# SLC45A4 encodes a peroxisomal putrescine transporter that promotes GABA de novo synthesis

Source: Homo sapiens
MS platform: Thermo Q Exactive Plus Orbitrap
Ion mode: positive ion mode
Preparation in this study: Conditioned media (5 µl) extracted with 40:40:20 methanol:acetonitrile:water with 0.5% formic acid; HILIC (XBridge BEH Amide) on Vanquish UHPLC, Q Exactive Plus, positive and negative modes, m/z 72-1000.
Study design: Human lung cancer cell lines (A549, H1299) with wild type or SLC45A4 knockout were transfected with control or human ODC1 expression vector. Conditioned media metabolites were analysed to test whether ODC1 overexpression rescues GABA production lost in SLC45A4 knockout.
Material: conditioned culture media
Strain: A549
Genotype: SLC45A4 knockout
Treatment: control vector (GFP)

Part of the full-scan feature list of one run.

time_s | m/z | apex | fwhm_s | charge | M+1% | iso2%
17 | 554.906 | 4.2e5 | 1 | - | - | -
17 | 571.932 | 2.8e5 | 1 | 1 | 19 | -
30 | 554.906 | 8.2e5 | 5 | - | - | -
30 | 537.879 | 2.6e5 | 5 | - | - | -
31 | 571.932 | 5.5e5 | 5 | - | - | -
51 | 554.906 | 1.7e6 | 4 | 1 | 19 | -
51 | 571.932 | 1.2e6 | 4 | 1 | 19 | 5
51 | 537.879 | 5.1e5 | 4 | 1 | 17 | -
51 | 578.906 | 3.9e5 | 4 | - | - | -
51 | 552.910 | 3.1e5 | 4 | - | - | -
60 | 537.878 | 5.6e5 | 6 | 1 | 18 | -
60 | 555.908 | 3.4e5 | 5 | - | - | -
60 | 552.910 | 3.3e5 | 3 | - | - | -
63 | 554.906 | 1.9e6 | 6 | - | - | -
63 | 571.932 | 1.4e6 | 6 | - | - | -
63 | 578.906 | 4.2e5 | 3 | - | - | -
63 | 569.937 | 2.6e5 | 5 | 1 | 20 | -
69 | 391.284 | 2.8e5 | 12 | - | - | -
69 | 226.180 | 3.6e5 | 10 | - | - | -
72 | 393.286 | 1.3e7 | 6 | 1 | 23 | 3
72 | 434.313 | 2.3e6 | 5 | 1 | 24 | 4
72 | 356.280 | 2.2e6 | 6 | 1 | 21 | 3
72 | 376.259 | 2.0e6 | 6 | 1 | 23 | -
72 | 680.480 | 1.7e6 | 6 | 1 | 47 | 11
72 | 421.317 | 4.9e5 | 5 | 1 | 25 | -
72 | 721.507 | 4.8e5 | 10 | - | - | -
72 | 398.241 | 4.6e5 | 5 | - | - | -
72 | 437.194 | 3.0e5 | 5 | 1 | 35 | -
72 | 361.235 | 2.7e5 | 5 | - | - | -
72 | 383.279 | 2.7e5 | 5 | - | - | -
72 | 488.358 | 1.2e7 | 5 | 1 | 29 | 5
72 | 444.332 | 8.6e6 | 5 | 1 | 27 | 5
72 | 400.306 | 5.0e6 | 5 | 1 | 25 | 4
72 | 504.324 | 1.4e6 | 6 | 1 | 33 | 5
72 | 405.261 | 6.4e5 | 5 | 1 | 21 | -
72 | 663.453 | 4.2e5 | 6 | - | - | -
72 | 532.385 | 1.4e7 | 5 | 1 | 31 | 6
73 | 576.411 | 1.5e7 | 5 | 1 | 35 | 7
73 | 432.238 | 1.0e6 | 6 | 1 | 27 | 5
73 | 415.211 | 5.3e5 | 6 | 1 | 28 | -
73 | 449.287 | 5.0e5 | 5 | - | - | -
73 | 537.340 | 2.8e5 | 4 | 1 | 37 | -
73 | 722.510 | 2.6e5 | 10 | - | - | -
73 | 493.313 | 5.2e5 | 4 | 1 | 33 | -
74 | 429.301 | 2.9e5 | 6 | 2 | 49 | -
74 | 620.437 | 1.4e7 | 5 | 1 | 34 | 8
74 | 664.463 | 1.1e7 | 5 | 1 | 37 | 9
74 | 708.489 | 7.5e6 | 5 | 1 | 40 | 10
74 | 752.515 | 4.8e6 | 5 | 1 | 42 | 12
74 | 360.362 | 1.2e6 | 5 | 1 | 26 | -
74 | 796.541 | 2.8e6 | 5 | 1 | 43 | 13
74 | 332.331 | 2.8e6 | 5 | 1 | 24 | 3
74 | 840.568 | 1.3e6 | 5 | 1 | 44 | 13
74 | 473.265 | 7.6e5 | 7 | - | - | -
74 | 304.300 | 6.4e5 | 6 | 1 | 22 | -
74 | 473.327 | 6.1e5 | 5 | 2 | 49 | -
74 | 884.594 | 5.8e5 | 5 | 1 | 51 | 17
74 | 495.340 | 3.7e5 | 5 | - | - | -
75 | 537.878 | 1.1e6 | 2 | 1 | 21 | -
75 | 578.906 | 7.9e5 | 2 | 1 | 22 | -
75 | 451.314 | 7.7e5 | 5 | 2 | 51 | -
75 | 928.620 | 2.8e5 | 5 | - | - | -
75 | 554.906 | 3.5e6 | 2 | 1 | 18 | -
75 | 571.932 | 2.6e6 | 2 | 1 | 19 | -
75 | 552.910 | 6.3e5 | 2 | - | - | -
75 | 569.937 | 4.8e5 | 2 | - | - | -
75 | 597.912 | 2.5e5 | 2 | - | - | -
75 | 228.196 | 3.4e5 | 12 | - | - | -
76 | 313.321 | 2.9e6 | 5 | 1 | 19 | 2
76 | 288.290 | 4.5e5 | 9 | - | - | -
79 | 554.906 | 3.1e6 | 3 | 1 | 19 | 5
79 | 571.932 | 2.3e6 | 3 | 1 | 20 | -
79 | 537.879 | 8.9e5 | 3 | 1 | 19 | -
79 | 578.906 | 6.7e5 | 3 | 1 | 22 | -
79 | 552.910 | 5.7e5 | 3 | - | - | -
79 | 569.937 | 4.2e5 | 3 | 1 | 17 | -
80 | 697.453 | 2.6e5 | 4 | 2 | 81 | -
80 | 653.427 | 2.5e5 | 4 | 2 | 59 | -
81 | 650.396 | 3.3e5 | 6 | 2 | 61 | -
82 | 606.370 | 3.6e5 | 6 | 2 | 62 | -
82 | 584.357 | 3.6e5 | 6 | 2 | 58 | -
82 | 562.344 | 3.4e5 | 6 | 2 | 54 | -
82 | 628.383 | 3.4e5 | 6 | - | - | -
82 | 443.233 | 3.1e5 | 9 | 1 | 29 | -
84 | 222.055 | 7.3e5 | 18 | 1 | 9 | -
85 | 104.993 | 6.7e5 | 27 | - | - | -
85 | 167.049 | 3.6e5 | 17 | - | - | -
86 | 181.029 | 6.8e6 | 18 | 1 | 7 | 1
86 | 118.087 | 5.6e6 | 21 | - | - | -
86 | 140.002 | 1.4e6 | 18 | 1 | 5 | -
86 | 200.023 | 1.4e6 | 16 | - | - | -
86 | 203.223 | 1.0e6 | 11 | 1 | 11 | -
86 | 146.165 | 8.1e5 | 13 | 1 | 8 | -
86 | 222.005 | 6.8e5 | 17 | 1 | 7 | -
86 | 173.079 | 4.9e5 | 28 | - | - | -
86 | 217.105 | 4.6e5 | 21 | - | - | -
86 | 225.072 | 3.0e5 | 15 | - | - | -
86 | 241.050 | 1.0e6 | 16 | 1 | 10 | -
86 | 166.052 | 2.8e5 | 16 | - | - | -
87 | 184.046 | 2.9e5 | 15 | - | - | -
88 | 176.139 | 6.3e5 | 16 | - | - | -
88 | 119.090 | 3.2e5 | 20 | - | - | -
89 | 175.001 | 4.6e5 | 19 | - | - | -
90 | 214.988 | 3.7e5 | 16 | - | - | -
90 | 194.118 | 3.0e5 | 23 | - | - | -
101 | 554.906 | 9.6e6 | 4 | 1 | 20 | 4
101 | 571.932 | 9.1e6 | 4 | 1 | 20 | 5
101 | 537.878 | 2.4e6 | 4 | 1 | 20 | 4
101 | 552.911 | 1.8e6 | 4 | 1 | 17 | -
101 | 569.937 | 1.8e6 | 4 | 1 | 18 | -
101 | 578.906 | 1.5e6 | 4 | 1 | 22 | 5
101 | 614.939 | 6.6e5 | 4 | 1 | 18 | -
101 | 597.913 | 5.9e5 | 4 | 1 | 19 | -
101 | 535.883 | 4.5e5 | 4 | 1 | 14 | -
101 | 588.959 | 4.5e5 | 4 | 1 | 22 | -
101 | 619.882 | 3.2e5 | 4 | 1 | 20 | -
101 | 595.935 | 3.2e5 | 4 | 1 | 20 | -
101 | 576.911 | 2.9e5 | 4 | 1 | 20 | -
114 | 242.079 | 4.9e5 | 18 | 1 | 11 | -
114 | 225.052 | 3.6e5 | 17 | 1 | 13 | -
115 | 383.204 | 9.5e5 | 90 | 1 | 19 | -
115 | 251.185 | 4.2e5 | 226 | 1 | 12 | -
115 | 244.094 | 3.9e5 | 21 | - | - | -
115 | 117.103 | 3.1e5 | 18 | - | - | -
115 | 227.068 | 3.0e5 | 19 | 1 | 14 | -
115 | 208.170 | 4.1e5 | 21 | - | - | -
116 | 114.092 | 6.7e5 | 13 | - | - | -
116 | 193.144 | 5.8e5 | 19 | - | - | -
116 | 554.906 | 7.6e5 | 1 | 1 | 18 | -
116 | 571.932 | 4.1e5 | 1 | - | - | -
119 | 203.068 | 4.6e5 | 5 | - | - | -
119 | 263.160 | 3.4e5 | 5 | - | - | -
119 | 169.134 | 2.3e6 | 4 | 1 | 10 | -
119 | 123.056 | 1.1e6 | 4 | 1 | 7 | -
119 | 443.233 | 8.0e5 | 4 | 1 | 31 | -
119 | 310.201 | 6.7e5 | 5 | 1 | 33 | -
119 | 298.097 | 3.1e5 | 3 | - | - | -
119 | 205.147 | 3.1e5 | 4 | - | - | -
119 | 244.264 | 3.0e5 | 4 | 1 | 19 | -
119 | 230.248 | 2.7e5 | 4 | - | - | -
120 | 309.127 | 9.8e6 | 4 | 1 | 16 | 4
120 | 388.254 | 1.0e6 | 4 | 1 | 16 | -
120 | 130.159 | 8.8e5 | 4 | 1 | 9 | -
120 | 432.281 | 8.2e5 | 4 | 1 | 19 | -
120 | 476.307 | 7.1e5 | 4 | 1 | 23 | -
120 | 496.340 | 5.1e5 | 4 | 1 | 26 | -
120 | 564.359 | 4.9e5 | 4 | 1 | 26 | -
120 | 608.385 | 3.6e5 | 4 | 1 | 29 | -
120 | 560.328 | 3.0e5 | 4 | 1 | 32 | -
120 | 524.372 | 3.0e5 | 3 | 1 | 30 | -
120 | 516.302 | 2.8e5 | 4 | 1 | 25 | -
120 | 648.380 | 2.6e5 | 4 | 1 | 31 | -
120 | 300.202 | 1.6e6 | 4 | 1 | 13 | -
120 | 344.228 | 1.3e6 | 4 | 1 | 14 | -
120 | 256.176 | 1.3e6 | 6 | 1 | 11 | -
120 | 520.333 | 6.2e5 | 4 | 1 | 25 | -
120 | 212.149 | 5.6e5 | 17 | 1 | 9 | -
120 | 367.180 | 5.5e5 | 3 | 1 | 17 | -
120 | 604.354 | 2.9e5 | 4 | 1 | 30 | -
120 | 195.123 | 3.2e6 | 17 | 1 | 9 | 1
120 | 239.149 | 1.4e6 | 6 | 1 | 12 | -
120 | 283.175 | 3.2e5 | 5 | - | - | -
120 | 202.084 | 3.0e5 | 9 | - | - | -
121 | 331.109 | 7.8e5 | 4 | 1 | 18 | -
121 | 217.105 | 5.5e5 | 12 | 1 | 8 | -
122 | 124.087 | 3.7e5 | 39 | - | - | -
122 | 202.180 | 6.9e5 | 5 | 1 | 13 | -
124 | 173.079 | 5.3e5 | 68 | 1 | 7 | -
127 | 140.002 | 4.7e5 | 73 | - | - | -
128 | 578.906 | 9.4e5 | 6 | 1 | 22 | 5
132 | 554.906 | 4.7e6 | 6 | 1 | 19 | -
132 | 571.932 | 3.5e6 | 6 | 1 | 19 | 5
132 | 537.879 | 1.4e6 | 3 | 1 | 17 | -
132 | 552.911 | 8.7e5 | 3 | - | - | -
132 | 569.937 | 6.8e5 | 2 | 1 | 17 | -
132 | 597.912 | 3.8e5 | 2 | - | - | -
132 | 614.939 | 3.3e5 | 3 | 1 | 23 | -
137 | 200.023 | 2.8e5 | 70 | - | - | -
140 | 170.081 | 5.2e6 | 9 | 1 | 8 | -
140 | 152.071 | 3.0e5 | 10 | - | - | -
141 | 112.062 | 1.7e6 | 7 | 1 | 4 | -
143 | 554.906 | 5.6e6 | 2 | 1 | 18 | 4
143 | 571.932 | 4.4e6 | 2 | 1 | 20 | 4
143 | 537.879 | 1.6e6 | 2 | 1 | 18 | 5
143 | 578.906 | 1.2e6 | 2 | 1 | 21 | 5
143 | 552.910 | 1.1e6 | 2 | 1 | 16 | -
143 | 569.937 | 8.2e5 | 2 | 1 | 16 | -
143 | 597.912 | 3.9e5 | 2 | - | - | -
143 | 614.939 | 3.8e5 | 2 | - | - | -
143 | 535.883 | 2.9e5 | 2 | 1 | 18 | -
152 | 554.906 | 5.2e6 | 2 | 1 | 18 | 4
152 | 571.932 | 3.9e6 | 2 | 1 | 18 | 5
152 | 537.878 | 1.4e6 | 2 | 1 | 18 | 5
152 | 578.906 | 1.1e6 | 2 | 1 | 21 | 5
152 | 552.910 | 9.4e5 | 2 | 1 | 18 | -
152 | 569.937 | 7.5e5 | 2 | 1 | 17 | -
152 | 597.912 | 3.5e5 | 2 | 1 | 30 | -
152 | 614.939 | 3.2e5 | 2 | 1 | 26 | -
152 | 535.883 | 2.5e5 | 2 | - | - | -
152 | 168.066 | 5.8e5 | 9 | - | - | -
153 | 136.062 | 8.6e5 | 9 | 1 | 6 | -
156 | 554.906 | 5.8e6 | 7 | 1 | 19 | 4
156 | 571.932 | 4.4e6 | 7 | 1 | 18 | 4
156 | 537.879 | 1.7e6 | 7 | 1 | 18 | -
156 | 578.906 | 1.2e6 | 7 | 1 | 21 | -
156 | 552.910 | 1.1e6 | 7 | 1 | 17 | -
156 | 569.937 | 8.2e5 | 7 | 1 | 18 | -
156 | 597.912 | 4.6e5 | 7 | - | - | -
156 | 614.939 | 3.7e5 | 7 | 1 | 26 | -
156 | 535.883 | 3.1e5 | 7 | - | - | -
158 | 174.055 | 2.7e5 | 11 | - | - | -
165 | 578.906 | 1.0e6 | 1 | 1 | 20 | -
165 | 572.935 | 7.1e5 | 1 | 1 | 24 | -
165 | 569.937 | 6.4e5 | 2 | - | - | -
165 | 614.939 | 3.5e5 | 1 | - | - | -
165 | 597.912 | 3.4e5 | 1 | - | - | -
166 | 137.046 | 9.1e5 | 8 | 1 | 6 | -
166 | 159.028 | 3.7e5 | 7 | - | - | -
168 | 554.906 | 8.7e6 | 2 | 1 | 19 | 4
168 | 571.932 | 6.7e6 | 2 | 1 | 20 | 5
168 | 537.878 | 2.5e6 | 2 | 1 | 18 | 4
168 | 578.906 | 1.8e6 | 2 | 1 | 23 | 5
168 | 552.910 | 1.6e6 | 2 | 1 | 17 | -
168 | 569.937 | 1.2e6 | 2 | 1 | 17 | -
168 | 597.912 | 6.5e5 | 2 | 1 | 19 | -
168 | 614.939 | 5.6e5 | 2 | 1 | 21 | -
168 | 535.883 | 4.4e5 | 2 | 1 | 15 | -
168 | 576.910 | 3.5e5 | 2 | 1 | 18 | -
168 | 214.988 | 2.8e5 | 3 | - | - | -
168 | 595.934 | 2.8e5 | 2 | 1 | 22 | -
168 | 588.959 | 2.7e5 | 2 | - | - | -
170 | 114.067 | 3.8e5 | 8 | - | - | -
179 | 127.073 | 9.7e5 | 9 | 1 | 4 | -
185 | 597.912 | 3.0e5 | 3 | - | - | -
185 | 571.932 | 3.2e6 | 3 | 1 | 19 | 4
185 | 578.905 | 8.3e5 | 3 | 1 | 21 | 5
185 | 555.908 | 7.8e5 | 3 | 1 | 24 | 6
185 | 552.910 | 7.6e5 | 3 | 1 | 18 | -
185 | 569.937 | 5.7e5 | 3 | 1 | 17 | -
185 | 614.938 | 2.7e5 | 2 | 1 | 20 | -
189 | 554.906 | 3.6e6 | 2 | 1 | 19 | 4
189 | 571.932 | 2.7e6 | 2 | 1 | 19 | 4
189 | 537.878 | 1.0e6 | 2 | 1 | 19 | -
189 | 578.906 | 8.2e5 | 2 | 1 | 22 | -
189 | 552.910 | 6.5e5 | 2 | 1 | 18 | -
189 | 569.937 | 5.1e5 | 2 | - | - | -
192 | 150.113 | 2.6e5 | 13 | - | - | -
193 | 554.906 | 2.7e6 | 2 | 1 | 18 | 4
193 | 571.932 | 2.1e6 | 2 | 1 | 18 | -
193 | 711.070 | 7.5e5 | 18 | 1 | 13 | -
193 | 537.878 | 7.2e5 | 2 | 1 | 18 | -
193 | 715.064 | 6.6e5 | 18 | - | - | -
193 | 578.906 | 5.3e5 | 2 | 1 | 21 | -
193 | 552.910 | 4.9e5 | 2 | - | - | -
193 | 569.937 | 4.0e5 | 2 | 1 | 17 | -
194 | 717.061 | 3.8e5 | 18 | - | - | -
195 | 713.067 | 8.4e5 | 18 | - | - | -
195 | 709.073 | 3.7e5 | 19 | - | - | -
203 | 571.932 | 2.9e6 | 2 | 1 | 19 | 5
203 | 578.906 | 7.7e5 | 2 | - | - | -
205 | 112.051 | 1.1e6 | 22 | 1 | 5 | -
205 | 186.062 | 6.2e5 | 21 | 1 | 6 | -
205 | 204.052 | 3.5e5 | 14 | 1 | 9 | -
206 | 231.063 | 5.7e5 | 13 | 1 | 10 | -
206 | 152.057 | 3.9e5 | 5 | - | - | -
206 | 89.035 | 8.5e5 | 22 | - | - | -
207 | 122.081 | 6.9e5 | 8 | - | - | -
208 | 188.071 | 3.7e5 | 10 | 1 | 23 | -
208 | 205.097 | 1.0e6 | 11 | 1 | 12 | -
209 | 159.092 | 3.6e5 | 10 | - | - | -
213 | 104.059 | 4.4e5 | 12 | - | - | -
214 | 86.035 | 2.1e6 | 12 | - | - | -
214 | 103.062 | 2.8e7 | 12 | 1 | 2 | -
218 | 554.906 | 1.1e7 | 2 | 1 | 19 | 4
218 | 571.932 | 8.3e6 | 2 | 1 | 19 | 5
218 | 537.879 | 3.3e6 | 2 | 1 | 18 | 4
218 | 578.906 | 2.5e6 | 2 | 1 | 21 | 6
218 | 552.910 | 2.2e6 | 2 | 1 | 16 | -
218 | 569.937 | 1.6e6 | 2 | 1 | 17 | -
218 | 597.912 | 8.3e5 | 2 | 1 | 22 | -
218 | 614.939 | 7.9e5 | 2 | 1 | 22 | -
218 | 535.883 | 5.8e5 | 2 | 1 | 21 | -
218 | 576.910 | 4.6e5 | 2 | 1 | 17 | -
218 | 595.934 | 3.9e5 | 2 | 1 | 18 | -
218 | 588.959 | 3.1e5 | 2 | - | - | -
218 | 619.882 | 2.9e5 | 2 | 1 | 24 | -
218 | 214.988 | 2.6e5 | 4 | - | - | -
222 | 166.086 | 6.1e6 | 14 | 1 | 10 | -
223 | 120.081 | 1.4e6 | 14 | 1 | 9 | -
226 | 614.939 | 5.2e5 | 8 | - | - | -
226 | 535.883 | 3.7e5 | 2 | - | - | -
230 | 578.906 | 1.5e6 | 8 | - | - | -
230 | 597.912 | 5.3e5 | 8 | - | - | -
230 | 556.910 | 2.8e5 | 8 | - | - | -
235 | 173.078 | 4.6e5 | 57 | - | - | -
236 | 104.993 | 3.6e5 | 34 | - | - | -
237 | 554.906 | 7.4e6 | 3 | 1 | 19 | 4
237 | 571.932 | 5.5e6 | 3 | 1 | 19 | 5
237 | 537.879 | 2.1e6 | 3 | 1 | 17 | -
237 | 578.906 | 1.6e6 | 3 | 1 | 22 | -
237 | 552.910 | 1.4e6 | 3 | 1 | 16 | -
237 | 569.937 | 9.5e5 | 3 | - | - | -
237 | 597.912 | 6.0e5 | 3 | 1 | 19 | -
237 | 614.939 | 5.2e5 | 3 | - | - | -
237 | 535.883 | 4.0e5 | 3 | - | - | -
237 | 576.910 | 3.0e5 | 3 | 1 | 16 | -
237 | 214.988 | 2.5e5 | 4 | - | - | -
238 | 88.051 | 6.3e6 | 8 | 1 | 2 | -
239 | 199.001 | 2.4e6 | 41 | - | - | -
239 | 200.997 | 9.6e5 | 41 | - | - | -
241 | 571.932 | 4.7e6 | 2 | 1 | 19 | -
241 | 537.879 | 1.8e6 | 2 | 1 | 19 | -
241 | 578.906 | 1.3e6 | 2 | 1 | 22 | -
241 | 552.911 | 1.2e6 | 2 | - | - | -
241 | 555.908 | 1.2e6 | 2 | 1 | 23 | -
241 | 569.937 | 8.8e5 | 2 | 1 | 19 | -
241 | 597.912 | 4.8e5 | 2 | 1 | 24 | -
241 | 535.883 | 3.3e5 | 2 | 1 | 21 | -
241 | 576.910 | 2.7e5 | 2 | - | - | -
242 | 176.139 | 2.9e5 | 7 | - | - | -
242 | 132.102 | 1.9e7 | 12 | 1 | 7 | -
242 | 86.097 | 3.1e6 | 13 | 1 | 6 | -
242 | 419.275 | 6.8e5 | 7 | 1 | 22 | -
252 | 540.890 | 5.1e5 | 4 | - | - | -
252 | 597.912 | 3.1e5 | 6 | - | - | -
252 | 614.938 | 2.7e5 | 6 | - | - | -
256 | 554.906 | 2.4e6 | 2 | 1 | 16 | -
256 | 571.932 | 1.9e6 | 2 | 1 | 18 | -
256 | 537.878 | 6.9e5 | 2 | - | - | -
256 | 578.906 | 5.1e5 | 2 | - | - | -
256 | 552.910 | 4.8e5 | 2 | 1 | 16 | -
256 | 569.937 | 3.4e5 | 2 | 1 | 19 | -
256 | 597.912 | 3.4e5 | 2 | - | - | -
256 | 614.938 | 3.4e5 | 2 | 1 | 16 | -
256 | 104.107 | 6.2e7 | 6 | 1 | 0 | -
256 | 105.111 | 3.4e6 | 6 | 1 | 2 | -
256 | 383.204 | 3.1e6 | 27 | 1 | 20 | -
257 | 337.105 | 5.0e5 | 23 | - | - | -
257 | 261.110 | 4.1e5 | 25 | - | - | -
258 | 365.136 | 5.5e5 | 23 | - | - | -
258 | 299.110 | 3.7e5 | 22 | - | - | -
263 | 75.056 | 7.8e5 | 61 | - | - | -
265 | 540.890 | 9.2e5 | 3 | 1 | 17 | -
265 | 583.896 | 3.2e5 | 8 | - | - | -
265 | 600.922 | 3.0e5 | 8 | 1 | 26 | -
265 | 557.917 | 6.9e5 | 3 | 1 | 21 | -
269 | 492.317 | 2.9e5 | 10 | 1 | 29 | -
269 | 526.874 | 2.7e5 | 2 | - | - | -
271 | 132.102 | 2.0e7 | 14 | 1 | 7 | -
272 | 86.097 | 4.9e6 | 13 | 1 | 6 | -
272 | 208.044 | 2.8e5 | 97 | - | - | -
273 | 540.890 | 8.6e5 | 3 | 1 | 16 | -
273 | 557.917 | 6.3e5 | 3 | 1 | 19 | -
273 | 270.155 | 4.5e5 | 7 | - | - | -
276 | 335.106 | 9.4e6 | 7 | 1 | 17 | 1
276 | 357.088 | 2.9e5 | 7 | 1 | 17 | -
278 | 554.906 | 5.3e6 | 2 | 1 | 18 | 4
278 | 571.932 | 4.1e6 | 2 | 1 | 19 | 5
278 | 537.879 | 1.5e6 | 2 | 1 | 18 | 4
278 | 578.906 | 1.1e6 | 2 | 1 | 21 | 4
278 | 552.911 | 9.7e5 | 2 | 1 | 18 | -
278 | 540.890 | 8.1e5 | 2 | 1 | 17 | -
278 | 569.937 | 7.3e5 | 2 | 1 | 18 | -
278 | 557.917 | 6.0e5 | 2 | 1 | 19 | -
278 | 597.912 | 3.7e5 | 2 | - | - | -
278 | 614.939 | 3.2e5 | 2 | - | - | -
278 | 535.883 | 2.8e5 | 2 | 1 | 16 | -
282 | 540.890 | 5.8e5 | 2 | - | - | -
282 | 554.906 | 5.8e6 | 2 | 1 | 18 | 4
282 | 571.932 | 4.4e6 | 2 | 1 | 20 | 4
282 | 537.878 | 1.7e6 | 2 | 1 | 17 | -
282 | 578.906 | 1.2e6 | 2 | 1 | 22 | -
282 | 552.910 | 1.1e6 | 2 | 1 | 17 | -
282 | 569.937 | 7.7e5 | 2 | 1 | 18 | -
282 | 597.912 | 4.5e5 | 2 | - | - | -
282 | 557.917 | 4.3e5 | 2 | - | - | -
282 | 614.939 | 4.0e5 | 2 | - | - | -
282 | 535.883 | 3.0e5 | 2 | - | - | -
284 | 150.058 | 3.6e6 | 16 | 1 | 6 | -
284 | 133.032 | 4.9e5 | 15 | 1 | 6 | -
286 | 554.906 | 4.3e6 | 2 | 1 | 19 | 4
286 | 578.905 | 9.0e5 | 2 | 1 | 23 | -
286 | 552.910 | 7.7e5 | 2 | 1 | 17 | -
286 | 572.935 | 6.0e5 | 2 | - | - | -
286 | 597.912 | 3.3e5 | 2 | 1 | 21 | -
286 | 614.938 | 3.0e5 | 2 | - | - | -
286 | 231.084 | 5.0e5 | 8 | - | - | -
286 | 209.102 | 3.1e5 | 9 | - | - | -
288 | 353.117 | 2.1e6 | 8 | 1 | 18 | 5
288 | 375.098 | 4.0e5 | 8 | 1 | 16 | -
288 | 115.062 | 3.2e5 | 8 | - | - | -
289 | 554.906 | 4.8e6 | 2 | 1 | 18 | 4
289 | 571.932 | 3.4e6 | 2 | 1 | 19 | 5
289 | 537.878 | 1.3e6 | 2 | - | - | -
289 | 578.906 | 1.0e6 | 2 | 1 | 21 | -
289 | 552.910 | 9.0e5 | 2 | 1 | 15 | -
289 | 569.937 | 6.6e5 | 2 | - | - | -
289 | 597.912 | 3.6e5 | 2 | - | - | -
289 | 614.939 | 3.3e5 | 2 | - | - | -
289 | 540.890 | 3.0e5 | 2 | 1 | 15 | -
